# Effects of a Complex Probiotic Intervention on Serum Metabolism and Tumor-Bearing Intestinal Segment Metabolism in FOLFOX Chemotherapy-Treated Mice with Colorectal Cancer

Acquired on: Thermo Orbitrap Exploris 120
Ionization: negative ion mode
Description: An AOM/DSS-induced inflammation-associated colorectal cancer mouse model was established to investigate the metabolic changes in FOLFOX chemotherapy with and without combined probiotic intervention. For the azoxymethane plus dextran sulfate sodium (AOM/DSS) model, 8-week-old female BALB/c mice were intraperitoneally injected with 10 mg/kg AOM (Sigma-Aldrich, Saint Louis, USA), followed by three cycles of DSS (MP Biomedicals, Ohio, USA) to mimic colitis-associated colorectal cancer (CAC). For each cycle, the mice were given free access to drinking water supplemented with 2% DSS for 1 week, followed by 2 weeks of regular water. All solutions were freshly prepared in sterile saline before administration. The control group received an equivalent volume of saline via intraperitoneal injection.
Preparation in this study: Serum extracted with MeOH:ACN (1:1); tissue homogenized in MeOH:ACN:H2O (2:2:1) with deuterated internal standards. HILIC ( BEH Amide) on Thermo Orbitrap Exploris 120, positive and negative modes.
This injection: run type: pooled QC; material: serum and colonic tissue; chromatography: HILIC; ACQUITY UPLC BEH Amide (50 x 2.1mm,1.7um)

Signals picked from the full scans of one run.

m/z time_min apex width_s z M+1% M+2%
96.020 2.55 1.1e5 4 - - -
184.012 2.55 1.0e5 4 - - -
145.014 2.55 8.7e4 12 - - -
229.065 2.55 7.6e4 4 - - -
253.144 2.55 7.4e4 6 - - -
200.041 2.55 6.7e4 5 - - -
297.170 2.55 6.5e4 3 - - -
356.170 2.55 6.4e4 5 - - -
206.045 2.55 5.8e4 6 - - -
161.913 2.55 5.4e4 5 - - -
157.036 2.55 5.0e4 6 - - -
404.993 2.55 5.0e4 3 - - -
254.113 2.55 4.8e4 2 - - -
157.123 2.55 4.4e4 34 - - -
402.088 2.55 4.0e4 5 - - -
401.181 2.55 3.7e4 6 - - -
207.138 2.55 3.5e4 4 - - -
219.006 2.55 3.2e4 6 - - -
205.122 2.55 3.1e4 3 - - -
135.045 2.55 2.9e4 11 - - -
236.991 2.55 2.8e4 15 - - -
193.025 2.55 2.8e4 14 - - -
212.834 2.55 2.7e4 20 - - -
82.954 2.55 2.7e4 5 - - -
171.138 2.55 2.6e4 22 - - -
173.026 2.56 2.3e5 3 - - -
158.020 2.56 5.3e4 3 - - -
258.046 2.56 2.9e4 7 - - -
215.082 2.57 2.3e5 4 - - -
254.014 2.57 2.0e5 35 - - -
172.029 2.57 5.5e4 4 - - -
159.010 2.57 5.2e4 3 - - -
282.083 2.57 4.3e4 3 - - -
325.088 2.58 1.3e6 6 - - -
243.159 2.58 1.3e5 6 - - -
203.045 2.58 1.1e5 6 - - -
316.087 2.58 1.1e5 3 - - -
425.122 2.58 8.4e4 6 - - -
330.030 2.58 8.1e4 5 - - -
159.056 2.58 7.0e4 13 - - -
398.121 2.58 6.9e4 19 - - -
309.057 2.58 6.4e4 4 - - -
236.004 2.58 5.3e4 32 - - -
303.093 2.58 4.2e4 3 - - -
240.046 2.58 3.1e4 19 - - -
279.046 2.58 2.9e4 19 - - -
267.089 2.58 2.8e4 19 - - -
571.287 2.59 8.5e5 3 - - -
119.034 2.59 4.6e5 2 - - -
322.059 2.59 1.9e5 3 - - -
340.032 2.59 9.1e4 5 - - -
262.048 2.59 8.6e4 4 - - -
265.022 2.59 5.1e4 3 - - -
87.045 2.59 4.9e4 7 - - -
341.030 2.59 4.1e4 3 - - -
204.063 2.59 3.9e4 3 - - -
217.052 2.59 3.1e4 5 - - -
249.048 2.61 4.8e5 3 - - -
246.074 2.61 3.2e5 5 - - -
432.249 2.61 1.9e5 3 - - -
351.131 2.61 1.4e5 3 - - -
146.045 2.61 1.2e5 3 - - -
260.077 2.61 9.1e4 13 - - -
143.991 2.61 6.9e4 10 - - -
125.035 2.61 3.2e4 21 - - -
223.019 2.61 3.1e4 9 - - -
241.144 2.61 2.7e4 9 - - -
160.061 2.62 2.0e6 3 1 7 -
385.160 2.62 8.2e5 3 - - -
330.166 2.62 5.0e5 3 1 15 -
228.083 2.62 4.5e5 4 - - -
356.152 2.62 2.7e5 3 - - -
278.087 2.62 2.4e5 14 1 15 -
340.124 2.62 2.2e5 3 - - -
159.040 2.62 1.9e5 7 - - -
327.191 2.62 1.8e5 3 - - -
299.097 2.62 1.8e5 6 - - -
116.035 2.62 1.4e5 4 - - -
216.087 2.62 9.9e4 3 - - -
244.082 2.62 9.8e4 8 - - -
262.092 2.62 8.7e4 5 - - -
244.098 2.62 7.9e4 5 - - -
217.061 2.62 7.2e4 5 - - -
288.962 2.62 6.9e4 3 - - -
165.068 2.62 5.6e4 5 - - -
337.093 2.62 5.5e4 5 - - -
286.964 2.62 5.5e4 4 - - -
204.012 2.62 4.8e4 5 - - -
74.024 2.62 4.1e4 3 - - -
102.031 2.62 3.9e4 11 - - -
352.211 2.62 3.8e4 16 - - -
210.016 2.62 3.7e4 5 - - -
377.155 2.62 3.3e4 3 - - -
172.957 2.62 3.3e4 36 - - -
329.108 2.62 3.0e4 5 - - -
119.034 2.63 1.8e6 3 1 4 -
131.090 2.63 1.8e6 4 1 2 4
189.066 2.63 1.4e6 5 1 11 -
366.108 2.63 1.3e6 5 - - -
366.202 2.63 5.0e5 3 1 19 -
307.083 2.63 4.7e5 5 1 10 -
109.040 2.63 4.6e5 11 - - -
252.062 2.63 3.9e5 7 1 13 -
212.090 2.63 3.2e5 4 - - -
369.176 2.63 3.1e5 3 1 18 -
285.085 2.63 3.1e5 3 - - -
293.207 2.63 3.0e5 3 - - -
288.075 2.63 3.0e5 5 - - -
383.145 2.63 3.0e5 3 1 17 -
158.082 2.63 2.7e5 3 - - -
214.108 2.63 2.5e5 10 - - -
288.059 2.63 1.7e5 3 - - -
174.076 2.63 1.6e5 3 - - -
319.090 2.63 1.6e5 3 - - -
277.073 2.63 1.5e5 7 - - -
365.088 2.63 1.5e5 5 - - -
342.158 2.63 1.2e5 3 - - -
228.063 2.63 1.2e5 4 - - -
258.055 2.63 1.1e5 5 - - -
398.265 2.63 1.1e5 3 - - -
267.082 2.63 1.1e5 5 - - -
241.037 2.63 1.1e5 4 - - -
283.163 2.63 9.8e4 2 - - -
306.048 2.63 9.7e4 3 - - -
291.094 2.63 9.6e4 4 - - -
154.036 2.63 9.3e4 12 - - -
269.087 2.63 8.9e4 4 - - -
317.147 2.63 8.1e4 3 - - -
301.058 2.63 7.6e4 4 - - -
215.108 2.63 7.4e4 4 - - -
177.040 2.63 7.1e4 5 - - -
85.029 2.63 7.1e4 5 - - -
408.130 2.63 6.6e4 3 - - -
205.028 2.63 6.3e4 7 - - -
307.046 2.63 6.2e4 4 - - -
208.118 2.63 6.0e4 3 - - -
304.033 2.63 6.0e4 3 - - -
220.082 2.63 5.9e4 4 - - -
175.097 2.63 5.9e4 3 - - -
287.993 2.63 5.8e4 7 - - -
113.035 2.63 5.8e4 6 - - -
157.025 2.63 5.3e4 5 - - -
204.078 2.63 5.2e4 3 - - -
310.125 2.63 4.9e4 3 - - -
361.071 2.63 4.9e4 5 - - -
156.066 2.63 4.4e4 6 - - -
134.047 2.63 4.0e4 12 - - -
335.078 2.63 4.0e4 5 - - -
253.056 2.63 3.9e4 5 - - -
364.092 2.63 3.9e4 4 - - -
323.040 2.63 3.7e4 3 - - -
140.035 2.63 3.1e4 14 - - -
72.993 2.63 3.1e4 5 - - -
308.044 2.63 3.1e4 8 - - -
455.219 2.63 3.1e4 5 - - -
215.014 2.63 3.0e4 4 - - -
105.019 2.63 2.9e4 5 - - -
142.998 2.63 2.9e4 7 - - -
235.120 2.63 2.8e4 27 - - -
411.106 2.63 2.8e4 5 - - -
179.055 2.64 1.4e6 6 1 8 -
217.029 2.64 5.0e5 7 - - -
310.150 2.64 3.4e5 4 1 14 -
333.058 2.64 2.5e5 3 - - -
87.020 2.64 2.4e5 5 - - -
200.092 2.64 1.8e5 7 - - -
272.098 2.64 1.6e5 5 1 19 -
410.146 2.64 1.2e5 3 - - -
374.144 2.64 1.1e5 4 - - -
208.028 2.64 1.1e5 7 - - -
216.035 2.64 1.0e5 6 - - -
313.169 2.64 1.0e5 3 - - -
324.092 2.64 8.4e4 6 - - -
232.064 2.64 8.4e4 10 - - -
237.972 2.64 8.1e4 3 - - -
153.999 2.64 7.9e4 3 - - -
234.998 2.64 7.2e4 3 - - -
263.057 2.64 5.9e4 5 - - -
379.066 2.64 5.9e4 3 - - -
275.117 2.64 4.7e4 5 - - -
276.076 2.64 3.9e4 5 - - -
123.019 2.64 2.9e4 3 - - -
126.056 2.64 2.9e4 21 - - -
149.944 2.64 2.8e4 16 - - -
199.010 2.64 2.7e4 5 - - -
283.029 2.65 3.2e5 4 - - -
117.019 2.65 2.5e5 5 - - -
188.082 2.65 2.4e5 7 - - -
165.033 2.65 2.0e5 3 - - -
88.040 2.65 1.7e5 4 - - -
102.056 2.65 1.7e5 4 - - -
99.008 2.65 1.4e5 6 - - -
71.014 2.65 1.2e5 5 - - -
185.012 2.65 1.2e5 3 - - -
439.192 2.65 1.1e5 3 - - -
209.066 2.65 1.1e5 6 - - -
247.165 2.65 1.1e5 3 - - -
236.970 2.65 1.0e5 33 - - -
112.040 2.65 8.5e4 28 - - -
481.235 2.65 8.1e4 10 - - -
